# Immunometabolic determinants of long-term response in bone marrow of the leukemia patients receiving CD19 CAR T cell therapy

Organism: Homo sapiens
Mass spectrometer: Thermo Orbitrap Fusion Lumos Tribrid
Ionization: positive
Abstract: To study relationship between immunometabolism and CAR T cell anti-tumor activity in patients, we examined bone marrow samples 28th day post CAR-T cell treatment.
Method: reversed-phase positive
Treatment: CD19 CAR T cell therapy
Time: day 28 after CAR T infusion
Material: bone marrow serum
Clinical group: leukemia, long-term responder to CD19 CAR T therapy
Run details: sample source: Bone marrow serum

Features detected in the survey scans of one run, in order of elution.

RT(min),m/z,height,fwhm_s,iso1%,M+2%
3.92,184.0404,8.4e5,6,-,-
3.93,179.0850,1.7e6,6,7,4
3.93,162.0583,1.7e6,7,7,6
3.93,145.0495,7.4e5,2,-,-
3.93,115.9700,7.0e5,8,-,-
3.95,135.9454,8.0e5,11,-,-
3.95,121.0840,7.7e5,3,-,-
3.96,140.9820,2.0e6,8,-,-
3.96,128.0192,6.5e5,6,-,-
3.97,125.9862,1.7e6,7,-,-
3.97,128.9507,1.0e6,24,-,-
3.99,145.0495,7.2e5,5,-,-
4.01,130.0079,1.2e6,10,-,-
4.05,128.0192,6.7e5,5,-,-
4.05,117.9661,6.2e5,72,9,-
4.06,145.0495,6.9e5,4,-,-
4.07,135.9453,1.0e6,14,-,-
4.07,138.9860,2.3e6,15,-,-
4.07,126.9505,8.6e5,10,-,-
4.12,125.9862,1.9e6,13,-,-
4.12,126.1364,1.4e6,11,-,-
4.12,151.0965,7.0e5,56,-,-
4.13,132.0524,1.8e6,3,-,-
4.13,131.0490,1.5e6,2,-,-
4.14,137.9869,2.4e6,5,-,-
4.14,167.0827,9.5e5,4,-,-
4.15,149.0597,1.5e6,4,-,-
4.15,145.0495,8.2e5,13,-,-
4.15,149.0233,7.1e5,34,-,-
4.15,143.0339,6.1e5,25,-,-
4.16,153.1274,1.0e6,180,-,-
4.17,113.9637,1.9e6,5,-,-
4.17,104.0575,1.3e6,6,-,-
4.17,108.0525,1.2e6,6,-,-
4.18,131.0491,2.9e6,5,-,-
4.18,150.0631,2.1e6,6,10,-
4.18,189.0716,1.7e6,7,-,-
4.18,103.0542,1.1e6,6,-,-
4.18,107.0491,9.7e5,6,-,-
4.18,118.0652,7.8e5,6,-,-
4.18,128.0192,6.8e5,10,-,-
4.19,132.0525,3.1e6,5,9,-
4.19,188.0683,1.5e6,6,-,-
4.19,126.9505,9.4e5,10,-,-
4.19,168.0863,7.3e5,7,-,-
4.20,119.0685,6.1e5,6,-,-
4.22,125.9862,1.4e6,2,-,-
4.23,135.9453,9.3e5,2,-,-
4.24,356.0703,2.0e6,41,-,-
4.24,357.0672,1.2e6,42,-,-
4.24,299.0620,6.2e5,125,-,-
4.25,125.9862,1.6e6,3,-,-
4.26,135.9453,1.1e6,2,-,-
4.28,140.9820,2.0e6,21,-,-
4.28,130.0079,1.2e6,6,-,-
4.28,128.0192,6.5e5,3,14,-
4.29,141.9586,3.5e6,31,3,-
4.29,137.9869,2.4e6,11,3,-
4.29,115.9700,8.2e5,19,-,-
4.29,117.9661,7.2e5,10,-,-
4.31,145.0495,6.8e5,3,-,-
4.32,167.0562,8.1e5,9,-,-
4.36,115.9700,8.1e5,5,-,-
4.37,125.9862,1.6e6,6,-,-
4.37,126.1364,1.3e6,15,-,-
4.39,145.0495,7.6e5,4,-,-
4.39,149.0233,6.1e5,2,-,-
4.40,130.0079,1.2e6,15,-,-
4.40,135.9453,1.0e6,5,-,-
4.40,128.0192,7.2e5,6,-,-
4.42,125.9862,1.7e6,13,-,-
4.49,135.9454,1.0e6,6,-,-
4.50,115.9700,8.0e5,7,-,-
4.50,145.0495,7.9e5,10,-,-
4.51,138.9860,2.4e6,9,7,-
4.51,128.0192,7.1e5,8,-,-
4.53,126.1364,1.1e6,3,-,-
4.54,115.9700,8.4e5,3,-,-
4.58,126.1364,1.1e6,2,-,-
4.61,138.9861,2.3e6,6,-,-
4.61,126.9505,1.1e6,33,-,-
4.62,297.0827,1.0e6,57,-,-
4.62,115.9700,8.4e5,6,-,-
4.62,163.9403,8.3e5,80,-,-
4.62,117.9661,8.0e5,34,12,-
4.62,145.0495,7.7e5,3,-,-
4.63,140.9820,2.0e6,11,9,-
4.63,144.9611,1.8e6,84,-,-
4.64,125.9862,1.7e6,4,-,-
4.64,130.0079,1.2e6,5,-,-
4.64,126.1365,1.2e6,5,-,-
4.64,135.9454,1.2e6,22,-,-
4.64,128.0192,6.9e5,4,-,-
4.64,121.0841,6.2e5,23,-,-
4.65,145.0495,7.5e5,5,-,-
4.67,118.9629,6.9e5,117,-,-
4.67,125.9862,1.6e6,9,-,-
4.67,204.9279,9.4e5,153,-,-
4.68,140.9820,2.1e6,4,-,-
4.68,114.9711,1.2e6,182,-,-
4.68,115.9700,8.8e5,6,-,-
4.71,126.1364,9.5e5,3,-,-
4.72,223.0638,1.8e6,45,-,-
4.75,140.9820,2.2e6,5,-,-
4.75,194.9435,9.7e5,129,-,-
4.75,224.8991,7.5e5,174,-,-
4.76,126.1364,1.1e6,3,-,-
4.80,115.9700,8.6e5,16,-,-
4.81,141.9586,3.3e6,32,-,-
4.81,130.0079,1.3e6,10,-,-
4.81,128.0192,7.2e5,9,14,-
4.81,110.0087,6.1e5,29,-,-
4.82,125.9862,1.6e6,3,-,-
4.86,120.0236,7.3e5,21,-,-
4.86,128.0192,7.0e5,7,-,-
4.86,130.0079,1.5e6,3,-,-
4.88,126.1364,1.1e6,19,-,-
4.88,128.9507,1.1e6,47,-,-
4.94,138.9861,3.0e6,22,-,-
4.94,140.9820,2.5e6,11,-,-
4.95,125.9862,1.5e6,5,-,-
4.96,141.9783,3.9e6,234,-,-
5.04,123.0804,8.4e5,8,9,-
5.04,130.9664,7.4e5,3,-,-
5.06,140.9819,2.3e6,3,9,-
5.06,186.9563,1.7e6,362,-,-
5.06,139.9871,6.3e5,27,-,-
5.07,167.9770,4.4e6,273,-,-
5.08,130.0079,1.7e6,5,-,-
5.09,194.1176,1.1e6,15,-,-
5.10,533.2586,3.5e6,2,-,-
5.10,138.9861,2.8e6,16,-,-
5.10,140.9820,2.5e6,5,-,-
5.10,665.8201,1.9e6,2,-,-
5.10,533.4590,1.4e6,2,-,-
5.10,666.0708,1.4e6,2,-,-
5.10,665.5694,9.8e5,2,-,-
5.10,130.9664,8.8e5,3,-,-
5.11,137.9869,3.3e6,78,-,-
5.11,217.9596,1.4e6,93,-,-
5.13,170.0448,6.5e5,4,-,-
5.13,139.9872,6.1e5,6,12,-
5.14,130.0079,1.7e6,6,-,-
5.15,126.1364,1.0e6,5,-,-
5.15,151.0614,9.8e5,3,-,-
5.15,120.0236,8.9e5,16,-,-
5.17,140.9820,2.4e6,3,-,-
5.20,122.0964,9.9e5,6,-,-
5.21,499.2445,2.0e6,2,62,-
5.21,499.4117,1.7e6,2,-,-
5.21,598.8923,1.5e6,2,-,-
5.21,599.0926,1.3e6,2,-,-
5.21,499.0777,1.1e6,2,-,-
5.21,598.6916,1.0e6,2,-,-
5.21,477.8953,1.0e6,2,-,-
5.21,599.2931,9.7e5,3,-,-
5.21,573.4735,8.6e5,2,-,-
5.21,573.2731,8.3e5,3,-,-
5.21,130.9664,8.1e5,8,-,-
5.21,573.0724,7.8e5,2,-,-
5.22,514.8695,9.0e5,2,70,-
5.24,122.0964,1.4e6,2,-,-
5.26,126.1364,9.4e5,7,-,-
5.27,240.1020,1.0e6,4,15,-
5.30,290.1601,7.6e5,2,-,-
5.31,140.9819,2.2e6,3,-,-
5.31,120.0236,8.0e5,3,-,-
5.31,311.1240,6.9e5,3,-,-
5.31,154.9693,6.8e5,11,-,-
5.32,149.9665,1.2e6,96,-,-
5.33,113.9637,2.2e6,76,-,-
5.33,130.0079,1.8e6,14,-,-
5.33,130.9664,7.6e5,6,-,-
5.34,138.9861,2.7e6,6,-,-
5.36,126.1365,9.8e5,6,-,-
5.39,535.6422,8.8e5,2,-,-
5.39,120.0236,8.5e5,5,-,-
5.40,535.2410,8.8e5,2,-,-
5.40,535.4413,8.3e5,2,-,-
5.40,151.0965,6.9e5,26,-,-
5.42,173.0785,6.4e5,37,-,-
5.43,247.1290,9.6e5,3,-,-
5.43,139.9871,6.2e5,7,-,-
5.44,130.9664,7.5e5,3,-,-
5.48,400.1829,6.3e5,3,-,-
5.49,122.0964,1.5e6,9,-,-
5.50,143.0395,1.0e6,23,-,-
5.51,126.1364,9.2e5,7,-,-
5.53,144.1019,9.6e5,3,-,-
5.54,232.1545,2.9e6,3,14,-
5.54,629.2524,1.1e6,2,27,-
5.55,130.9664,7.3e5,7,-,-
5.56,220.1181,9.0e5,2,-,-
5.56,397.2211,7.4e5,3,-,-
5.57,153.9978,1.8e6,131,-,-
5.57,396.9703,7.1e5,2,-,-
5.57,312.1305,6.5e5,3,-,-
5.58,141.9586,1.1e6,6,-,-
5.58,139.9872,6.3e5,16,-,-
5.59,143.0395,1.2e6,5,-,-
